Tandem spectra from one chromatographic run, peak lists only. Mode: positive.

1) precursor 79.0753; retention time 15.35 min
- +++, over 30%: 61.0108	63.9979
- +, up to 10%: 62.0186	62.9901

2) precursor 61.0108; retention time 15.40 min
- +++, over 30%: 61.0109	61.0650
- ++, 10 to 30%: 61.0399

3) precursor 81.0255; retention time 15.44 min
- +++, over 30%: 63.0066	65.9937
- +, up to 10%: 64.0144	64.9859	79.0543

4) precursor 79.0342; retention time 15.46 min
- +++, over 30%: 61.0109	63.9979
- +, up to 10%: 62.0187	62.9901

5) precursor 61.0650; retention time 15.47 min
- +++, over 30%: 61.0109	61.0650
- ++, 10 to 30%: 61.0399

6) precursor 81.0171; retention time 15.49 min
- +++, over 30%: 65.9937	81.0172
- ++, 10 to 30%: 63.0066
- +, up to 10%: 64.0145	64.9859	79.0544

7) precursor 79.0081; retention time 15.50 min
- +++, over 30%: 61.0108	63.9979
- +, up to 10%: 62.0186	62.9901

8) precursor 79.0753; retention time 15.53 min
- +++, over 30%: 61.0109	63.9979
- +, up to 10%: 62.0187	62.9902

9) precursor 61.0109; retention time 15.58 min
- +++, over 30%: 61.0109	61.0650
- ++, 10 to 30%: 61.0399

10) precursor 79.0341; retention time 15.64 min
- +++, over 30%: 61.0109	63.9979
- +, up to 10%: 62.0187	62.9901

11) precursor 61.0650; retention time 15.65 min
- +++, over 30%: 61.0109	61.0650
- ++, 10 to 30%: 61.0399

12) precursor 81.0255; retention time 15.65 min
- +++, over 30%: 63.0066	65.9937
- +, up to 10%: 64.0145	64.9859	79.0543

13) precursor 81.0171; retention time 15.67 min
- +++, over 30%: 65.9937	81.0172
- ++, 10 to 30%: 63.0067
- +, up to 10%: 64.0145	64.9859	79.0544

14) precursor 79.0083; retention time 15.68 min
- +++, over 30%: 61.0109	63.9979
- +, up to 10%: 62.0187	62.9901

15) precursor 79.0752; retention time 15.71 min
- +++, over 30%: 61.0108	63.9979
- +, up to 10%: 62.0187	62.9901

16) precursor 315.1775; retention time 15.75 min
- +++, over 30%: 177.0886	207.0992	315.1779
- +, up to 10%: 253.1408	255.1381	269.1537	269.1894	283.1334	297.1485	297.1850

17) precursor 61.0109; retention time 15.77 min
- +++, over 30%: 61.0109	61.0650
- ++, 10 to 30%: 61.0399

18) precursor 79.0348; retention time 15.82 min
- +++, over 30%: 61.0108	63.9979
- +, up to 10%: 62.0187	62.9901

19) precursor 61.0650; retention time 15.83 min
- +++, over 30%: 61.0109	61.0650
- ++, 10 to 30%: 61.0399

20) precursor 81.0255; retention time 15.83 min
- +++, over 30%: 63.0067	65.9937
- +, up to 10%: 64.0145	64.9859	79.0543

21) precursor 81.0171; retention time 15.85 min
- +++, over 30%: 65.9937	81.0172
- ++, 10 to 30%: 63.0066
- +, up to 10%: 64.0145	64.9859	79.0543

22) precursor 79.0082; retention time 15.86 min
- +++, over 30%: 61.0109	63.9979
- +, up to 10%: 62.0187	62.9901

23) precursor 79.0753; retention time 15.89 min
- +++, over 30%: 61.0108	63.9979
- +, up to 10%: 62.0187	62.9901

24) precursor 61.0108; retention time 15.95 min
- +++, over 30%: 61.0109	61.0650
- ++, 10 to 30%: 61.0399

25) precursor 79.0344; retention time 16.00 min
- +++, over 30%: 61.0108	63.9979
- +, up to 10%: 62.0187	62.9901

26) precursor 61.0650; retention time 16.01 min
- +++, over 30%: 61.0109	61.0650
- ++, 10 to 30%: 61.0399

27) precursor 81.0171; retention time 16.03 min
- +++, over 30%: 65.9936	81.0171
- ++, 10 to 30%: 63.0066
- +, up to 10%: 64.0144	64.9858	79.0543

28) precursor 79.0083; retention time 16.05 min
- +++, over 30%: 61.0109	63.9979
- +, up to 10%: 62.0187	62.9901

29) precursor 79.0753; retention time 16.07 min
- +++, over 30%: 61.0108	63.9979
- +, up to 10%: 62.0187	62.9901

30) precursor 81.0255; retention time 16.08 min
- +++, over 30%: 63.0066	65.9937
- +, up to 10%: 64.0145	64.9859	79.0543

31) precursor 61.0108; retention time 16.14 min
- +++, over 30%: 61.0109	61.0650
- ++, 10 to 30%: 61.0399

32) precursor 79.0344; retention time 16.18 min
- +++, over 30%: 61.0108	63.9979
- +, up to 10%: 62.0187	62.9901

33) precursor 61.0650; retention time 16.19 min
- +++, over 30%: 61.0109	61.0650
- ++, 10 to 30%: 61.0399

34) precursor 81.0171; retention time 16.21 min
- +++, over 30%: 65.9937	81.0172
- ++, 10 to 30%: 63.0066
- +, up to 10%: 64.0145	64.9859	79.0543

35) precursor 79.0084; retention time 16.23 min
- +++, over 30%: 61.0109	63.9979
- +, up to 10%: 62.0187	62.9901

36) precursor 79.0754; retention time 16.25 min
- +++, over 30%: 61.0109	63.9979
- +, up to 10%: 62.0187	62.9901

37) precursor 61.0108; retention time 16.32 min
- +++, over 30%: 61.0109	61.0650
- ++, 10 to 30%: 61.0399

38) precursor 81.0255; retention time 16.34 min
- +++, over 30%: 63.0066	65.9937
- +, up to 10%: 64.0145	64.9859	79.0543

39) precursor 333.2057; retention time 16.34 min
- +++, over 30%: 315.1945	333.2038
- ++, 10 to 30%: 81.0700	107.0857	109.1013	121.1013	135.0805	188.0706	214.0495	241.1228	269.1904	287.1270	287.1640	287.2006	297.1847	301.1434	315.1215	315.1577

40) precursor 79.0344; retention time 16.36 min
- +++, over 30%: 61.0109	63.9979
- +, up to 10%: 62.0187	62.9901

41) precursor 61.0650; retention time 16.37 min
- +++, over 30%: 61.0109	61.0650
- ++, 10 to 30%: 61.0399

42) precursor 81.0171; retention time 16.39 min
- +++, over 30%: 65.9937	81.0172
- ++, 10 to 30%: 63.0067
- +, up to 10%: 64.0145	64.9859	79.0544

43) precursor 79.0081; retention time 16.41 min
- +++, over 30%: 61.0109	63.9979
- +, up to 10%: 62.0187	62.9901

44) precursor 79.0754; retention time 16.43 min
- +++, over 30%: 61.0109	63.9979
- +, up to 10%: 62.0187	62.9901

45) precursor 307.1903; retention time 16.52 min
- +++, over 30%: 151.0757	207.1383	307.1890
- ++, 10 to 30%: 95.0858	109.0649	109.1014	121.1014	123.0807	142.0501	145.1015	189.1277	243.1202	243.1749	261.1857	271.1693	289.1243	289.1425	289.1800

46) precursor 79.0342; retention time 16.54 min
- +++, over 30%: 61.0109	63.9979
- +, up to 10%: 62.0187	62.9901

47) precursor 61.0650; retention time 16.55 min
- +++, over 30%: 61.0109	61.0651
- ++, 10 to 30%: 61.0399

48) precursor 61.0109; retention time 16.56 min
- +++, over 30%: 61.0109	61.0650
- ++, 10 to 30%: 61.0399

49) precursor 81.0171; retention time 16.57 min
- +++, over 30%: 65.9937	81.0172
- ++, 10 to 30%: 63.0066
- +, up to 10%: 64.0145	64.9859	79.0543

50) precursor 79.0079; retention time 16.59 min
- +++, over 30%: 61.0109	63.9979
- +, up to 10%: 62.0187	62.9901

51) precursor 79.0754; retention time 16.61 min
- +++, over 30%: 61.0108	63.9979
- +, up to 10%: 62.0187	62.9901

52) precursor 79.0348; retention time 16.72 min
- +++, over 30%: 61.0108	63.9979
- +, up to 10%: 62.0186	62.9901

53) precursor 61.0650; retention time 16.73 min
- +++, over 30%: 61.0109	61.0650
- ++, 10 to 30%: 61.0399

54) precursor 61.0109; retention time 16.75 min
- +++, over 30%: 61.0109	61.0650
- ++, 10 to 30%: 61.0399

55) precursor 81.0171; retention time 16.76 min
- +++, over 30%: 65.9937	81.0172
- ++, 10 to 30%: 63.0066
- +, up to 10%: 64.0145	64.9859	79.0543

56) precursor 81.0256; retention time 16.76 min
- +++, over 30%: 63.0066	65.9937
- +, up to 10%: 64.0145	64.9859	79.0544

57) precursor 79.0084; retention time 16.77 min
- +++, over 30%: 61.0108	63.9979
- +, up to 10%: 62.0187	62.9901

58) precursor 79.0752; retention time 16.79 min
- +++, over 30%: 61.0108	63.9979
- +, up to 10%: 62.0187	62.9901

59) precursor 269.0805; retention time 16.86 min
- +++, over 30%: 269.0810
- +, up to 10%: 81.0700	95.0858	107.0857	109.1014	195.1172	209.1328	213.0911	223.1131	223.1483	227.1070	227.1430	241.1594	251.1077	251.1431	251.1788	254.0578	255.0653

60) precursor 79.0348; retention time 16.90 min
- +++, over 30%: 61.0108	63.9979
- +, up to 10%: 62.0187	62.9901

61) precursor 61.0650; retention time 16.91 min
- +++, over 30%: 61.0109	61.0650
- ++, 10 to 30%: 61.0399

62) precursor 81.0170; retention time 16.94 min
- +++, over 30%: 65.9937	81.0171
- ++, 10 to 30%: 63.0066
- +, up to 10%: 64.0144	64.9859	79.0543

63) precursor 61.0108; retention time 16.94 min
- +++, over 30%: 61.0109	61.0650
- ++, 10 to 30%: 61.0399

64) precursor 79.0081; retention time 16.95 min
- +++, over 30%: 61.0109	63.9979
- +, up to 10%: 62.0187	62.9901

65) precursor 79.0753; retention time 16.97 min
- +++, over 30%: 61.0109	63.9979
- +, up to 10%: 62.0187	62.9901

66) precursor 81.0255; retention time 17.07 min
- +++, over 30%: 63.0066	65.9937
- +, up to 10%: 64.0144	64.9859	79.0543

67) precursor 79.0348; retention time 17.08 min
- +++, over 30%: 61.0108	63.9979
- +, up to 10%: 62.0187	62.9901

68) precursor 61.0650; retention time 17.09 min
- +++, over 30%: 61.0109	61.0650
- ++, 10 to 30%: 61.0399

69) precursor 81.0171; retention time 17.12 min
- +++, over 30%: 65.9937	81.0172
- ++, 10 to 30%: 63.0066
- +, up to 10%: 64.0145	64.9859	79.0543

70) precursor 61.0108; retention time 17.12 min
- +++, over 30%: 61.0109	61.0650
- ++, 10 to 30%: 61.0399

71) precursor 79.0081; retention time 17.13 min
- +++, over 30%: 61.0108	63.9979
- +, up to 10%: 62.0186	62.9901

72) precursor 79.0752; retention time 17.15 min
- +++, over 30%: 61.0109	63.9979
- +, up to 10%: 62.0187	62.9901

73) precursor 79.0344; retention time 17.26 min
- +++, over 30%: 61.0109	63.9979
- +, up to 10%: 62.0187	62.9901

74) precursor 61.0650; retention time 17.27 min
- +++, over 30%: 61.0109	61.0650
- ++, 10 to 30%: 61.0399

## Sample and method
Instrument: Q Exactive HF
Study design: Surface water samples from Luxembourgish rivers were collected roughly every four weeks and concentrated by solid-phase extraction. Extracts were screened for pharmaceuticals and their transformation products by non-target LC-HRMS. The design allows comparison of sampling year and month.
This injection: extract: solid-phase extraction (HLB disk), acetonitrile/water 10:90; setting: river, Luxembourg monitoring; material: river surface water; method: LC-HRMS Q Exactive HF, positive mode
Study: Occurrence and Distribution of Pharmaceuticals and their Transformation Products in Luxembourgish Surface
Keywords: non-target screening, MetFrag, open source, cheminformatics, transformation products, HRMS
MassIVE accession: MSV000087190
